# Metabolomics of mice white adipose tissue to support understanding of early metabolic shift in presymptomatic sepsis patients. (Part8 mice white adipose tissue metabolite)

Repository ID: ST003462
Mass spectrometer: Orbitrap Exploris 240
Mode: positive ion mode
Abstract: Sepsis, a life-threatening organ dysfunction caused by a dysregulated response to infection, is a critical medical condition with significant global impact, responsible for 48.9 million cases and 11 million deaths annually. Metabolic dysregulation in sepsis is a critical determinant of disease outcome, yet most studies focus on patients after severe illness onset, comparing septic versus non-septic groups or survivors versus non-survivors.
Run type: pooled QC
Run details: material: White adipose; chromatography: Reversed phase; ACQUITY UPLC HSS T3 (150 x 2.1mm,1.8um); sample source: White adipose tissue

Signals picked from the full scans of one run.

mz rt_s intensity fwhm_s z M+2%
645.401 500 1.3e6 3 2 -
557.348 501 3.1e6 3 2 -
579.361 501 2.6e6 3 2 -
601.375 501 2.1e6 3 2 -
209.190 501 1.5e6 4 1 -
191.179 501 1.5e6 4 1 -
249.183 501 1.4e6 3 1 -
513.322 502 3.0e6 3 2 -
535.335 502 2.9e6 4 2 -
327.078 502 2.5e6 3 1 -
491.309 502 3.1e6 3 2 -
469.296 502 2.5e6 3 2 -
294.206 502 1.1e6 3 1 -
744.453 503 2.1e6 3 1 12
447.283 503 1.9e6 3 2 -
788.479 503 1.6e6 3 1 -
231.159 503 1.5e6 3 1 -
425.270 503 1.2e6 4 2 -
832.505 503 1.1e6 4 1 15
700.427 504 2.0e6 3 1 10
656.401 504 1.8e6 4 1 10
612.374 504 1.6e6 3 1 -
568.348 504 1.3e6 3 1 -
309.206 504 2.0e6 3 1 -
524.322 504 9.3e5 3 1 -
345.275 505 3.0e6 3 1 -
189.073 506 1.2e6 89 - -
87.080 507 2.6e7 7 - -
239.164 507 1.8e6 3 1 -
198.185 508 9.9e5 3 - -
324.274 509 3.2e6 3 1 -
291.195 509 1.2e6 3 1 -
343.295 510 3.4e6 3 1 -
299.162 511 3.3e6 3 1 -
161.096 511 3.1e6 3 1 -
277.180 511 2.8e6 3 1 -
203.107 511 1.8e6 3 1 -
221.117 511 1.3e6 4 1 -
354.285 512 1.9e6 4 1 -
256.300 517 8.8e5 5 1 -
235.169 517 1.3e6 4 1 -
302.305 518 4.2e6 3 1 -
245.175 520 6.7e6 3 1 -
115.039 520 4.7e6 3 1 -
171.102 520 3.2e6 3 1 -
87.080 525 2.4e7 4 - -
371.240 526 1.0e6 73 - -
249.185 527 3.4e6 3 1 -
87.080 528 3.0e7 9 - -
444.362 528 1.0e6 5 - -
451.276 528 9.1e5 5 - -
358.282 529 7.8e6 4 - -
101.096 529 5.7e6 21 - -
467.239 529 2.1e6 5 1 -
879.551 529 1.9e6 3 1 31
863.586 529 1.3e6 3 1 31
413.320 529 9.0e5 3 1 -
430.346 529 3.8e8 4 1 4
842.659 529 1.9e8 3 1 16
825.632 529 5.0e7 3 1 16
377.299 529 4.3e7 4 1 3
847.615 529 2.5e7 3 1 16
359.288 529 1.3e7 4 1 4
435.302 529 1.2e7 5 1 6
395.309 529 9.1e6 3 1 4
93.630 529 8.3e6 3 - -
73.065 529 8.2e6 82 - -
72.081 529 4.7e6 3 - -
93.741 529 4.3e6 3 - -
429.340 529 3.6e6 4 - -
841.653 529 3.6e6 3 - -
540.269 529 2.1e6 5 1 -
376.293 529 2.0e6 4 - -
315.301 529 1.8e6 3 1 -
93.628 529 1.4e6 3 - -
93.853 529 1.2e6 3 - -
824.625 529 1.1e6 3 - -
91.849 529 1.0e6 3 - -
94.180 529 9.8e5 3 - -
202.078 530 3.8e6 4 1 -
213.149 530 8.9e5 5 - -
132.958 531 2.4e6 440 - -
783.553 531 1.5e6 3 - -
778.597 531 8.7e5 4 - -
371.240 531 1.4e7 3 1 2
331.248 531 1.2e7 3 1 -
149.023 531 4.7e6 2 1 -
257.211 531 1.3e6 4 - -
366.285 531 8.8e5 3 - -
313.143 532 7.5e6 3 1 2
205.086 532 5.2e6 5 1 -
91.054 532 3.6e6 3 1 -
310.310 532 1.2e6 10 1 -
335.125 532 1.1e6 3 1 -
149.023 533 7.8e6 3 1 -
279.159 533 6.7e6 4 1 -
244.227 533 6.0e6 4 1 -
163.039 533 1.8e6 5 1 -
266.209 533 1.1e6 3 1 -
259.190 536 5.4e6 3 1 -
361.222 536 1.9e6 3 1 -
200.201 537 1.2e7 3 1 -
389.112 537 5.0e6 3 1 19
297.082 537 4.5e6 3 - -
223.064 537 2.0e6 3 - -
222.183 537 1.5e6 3 - -
167.055 537 1.2e6 3 - -
371.101 537 1.2e6 3 1 18
298.082 537 9.1e5 3 - -
149.023 539 1.7e7 3 1 -
205.086 539 1.4e7 4 1 -
279.159 539 1.4e7 4 1 2
163.039 539 4.9e6 4 1 -
301.141 539 3.2e6 4 1 -
185.117 540 2.4e6 4 1 -
271.227 542 1.3e6 5 1 -
297.204 544 2.6e6 3 1 -
492.309 544 1.5e6 4 1 -
257.211 544 4.1e6 5 1 -
191.086 544 1.8e6 4 1 -
233.190 544 1.6e6 4 1 -
87.080 545 2.7e7 20 - -
349.258 545 1.5e7 4 1 3
366.285 545 1.0e7 5 1 3
371.240 546 7.0e7 5 1 3
331.248 546 4.4e7 5 1 3
387.214 546 3.7e6 5 1 9
380.301 546 2.4e6 4 1 -
200.201 548 1.2e6 5 1 -
416.367 549 3.2e6 3 1 -
440.268 552 2.6e6 3 1 -
336.311 552 2.4e6 4 1 -
443.205 552 2.4e6 4 1 -
421.223 552 1.5e6 4 1 -
416.268 552 1.2e6 4 1 -
319.284 552 9.7e5 4 1 -
291.253 553 1.2e6 9 1 -
273.185 554 1.4e6 5 1 -
399.235 556 3.3e6 5 1 -
394.280 556 1.2e6 5 1 -
297.204 556 4.4e7 4 1 2
257.211 556 2.8e7 4 1 1
275.222 556 2.0e7 4 1 2
571.418 556 2.6e6 3 1 -
183.174 556 2.5e6 4 1 -
313.178 556 2.3e6 4 1 7
359.243 556 2.1e6 5 1 -
292.248 556 1.3e6 4 1 -
460.294 558 3.6e6 4 1 -
380.337 558 3.6e6 4 1 -
487.231 558 1.3e6 4 1 -
465.249 558 1.2e6 4 1 -
191.179 558 9.5e5 4 1 -
251.201 558 4.2e6 4 1 -
268.227 558 1.1e6 4 1 -
424.363 562 4.6e6 4 1 4
504.320 562 3.6e6 4 1 5
397.272 565 2.1e6 12 1 7
390.358 565 8.9e5 11 1 -
381.298 565 2.2e7 12 1 3
72.081 565 5.0e6 82 - -
427.267 565 2.7e6 6 1 -
422.311 565 1.8e6 5 1 -
739.606 565 1.1e6 9 1 13
468.389 566 4.6e6 4 1 5
548.346 566 1.6e6 4 1 -
359.316 567 1.7e7 11 1 3
101.096 567 5.7e6 60 - -
341.305 567 5.4e6 11 1 3
376.342 567 5.2e6 11 1 3
87.080 568 2.8e7 4 - -
518.324 568 1.3e6 4 1 11
371.327 568 1.3e6 4 1 -
653.406 569 9.5e5 5 2 -
87.080 570 2.8e7 3 - -
512.416 570 2.7e6 4 1 6
631.393 570 1.3e6 7 2 -
592.373 570 1.3e6 4 1 -
609.379 571 1.7e6 5 2 -
587.366 572 2.1e6 5 2 -
258.243 572 1.0e6 6 1 -
565.353 573 2.3e6 9 2 -
556.442 573 1.4e6 4 1 8
636.399 573 9.7e5 5 1 10
247.227 573 2.7e6 4 1 -
543.340 573 2.5e6 9 2 -
403.233 573 2.4e6 4 1 -
107.070 573 9.8e5 5 - -
425.215 573 8.9e5 4 1 -
521.327 575 2.5e6 9 2 -
494.324 575 4.0e6 4 1 4
499.314 575 2.3e6 8 2 -
291.253 575 1.0e6 4 1 -
477.301 577 1.7e6 9 2 -
325.199 577 1.7e6 5 1 -
285.206 577 1.4e6 3 1 -
455.288 578 1.1e6 9 2 -
848.516 579 1.1e6 9 1 14
427.267 580 2.6e6 5 1 -
422.311 580 1.3e6 5 1 -
